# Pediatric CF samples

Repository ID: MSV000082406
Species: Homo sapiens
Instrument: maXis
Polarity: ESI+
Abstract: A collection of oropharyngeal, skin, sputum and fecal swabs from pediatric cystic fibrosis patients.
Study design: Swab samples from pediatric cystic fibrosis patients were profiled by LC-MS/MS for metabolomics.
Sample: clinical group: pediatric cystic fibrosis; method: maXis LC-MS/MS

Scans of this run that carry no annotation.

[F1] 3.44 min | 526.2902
mid (8 to 33%): 181.0795 185.0694 213.0419 249.0764 265.1007 268.1580 269.1646 277.0901 283.1433 285.0429 371.0700 523.2341. high (over 33%): 181.0456 231.0512 267.1550 281.1343 337.1027 526.2885.

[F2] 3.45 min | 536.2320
low (up to 8%): 103.0366 107.0428 145.0465 154.0569 167.0661 181.0458 249.1112 279.1152 291.1171 316.1203 338.0996. mid (8 to 33%): 163.0734 196.0994 231.0610 249.0624 337.1000 365.1408. high (over 33%): 195.0988.

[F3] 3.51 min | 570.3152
low (up to 8%): 149.0520 181.0480 181.0818 187.0715 192.0364 233.0805 267.1568 285.1093 323.1453 325.1910 337.1046 338.1148 361.1617. mid (8 to 33%): 191.0672 233.1134 250.1113. high (over 33%): 249.1091 570.3190.

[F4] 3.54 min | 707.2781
low (up to 8%): 185.0805 199.0576 283.1521 325.0873 337.1056 343.1468 346.1630 365.1971 367.1638 409.2239 418.6651 423.7198 495.0912 506.1175 549.1701. mid (8 to 33%): 181.0473 366.1373. high (over 33%): 365.1326.

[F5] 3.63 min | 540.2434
mid (8 to 33%): 137.0579 189.0893 223.1267 227.1052 255.1055 281.1180 285.1122 293.1293 301.1290 313.1460 332.1574 337.1043. high (over 33%): 151.0718 181.0490 219.0988 267.1520 287.1256 331.1519.

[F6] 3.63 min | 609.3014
low (up to 8%): 293.1312 295.1454 366.1361. mid (8 to 33%): 268.1572 365.1341. high (over 33%): 267.1528.

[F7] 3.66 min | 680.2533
low (up to 8%): 181.0474 367.1404. mid (8 to 33%): 338.1078 366.1358. high (over 33%): 337.1009 365.1334.

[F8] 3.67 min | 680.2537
low (up to 8%): 181.0450 243.0954 338.1060 367.1447. mid (8 to 33%): 366.1355. high (over 33%): 337.1025 365.1337.

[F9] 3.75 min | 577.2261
low (up to 8%): 137.0574 167.0672 181.0465 234.0813 261.1064 266.1486 267.1542 287.0476 293.0389 366.1395 575.2023. mid (8 to 33%): 263.1228 338.1030 365.1332. high (over 33%): 265.1380 337.1022 577.2226.

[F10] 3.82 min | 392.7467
mid (8 to 33%): 89.0531 133.0813 138.0598 140.0410 149.0240 168.0733 188.0886 195.1195 199.0598 213.0877 225.1405 263.1295 293.1190 297.0605 391.1738. high (over 33%): 137.0567 167.0656 177.1072.

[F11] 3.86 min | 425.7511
low (up to 8%): 109.0609 163.0723 175.0707 221.1340 223.0970 311.1231 424.2388. mid (8 to 33%): 89.0560 133.0829 146.0898 161.0558 168.0728 177.1083 180.9902 181.0796 193.0835 423.2361. high (over 33%): 167.0658.

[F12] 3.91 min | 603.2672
low (up to 8%): 246.0706 264.0801 281.0875 417.1691 433.1733. mid (8 to 33%): 227.0566 245.0665 416.1642. high (over 33%): 263.0779 415.1617.
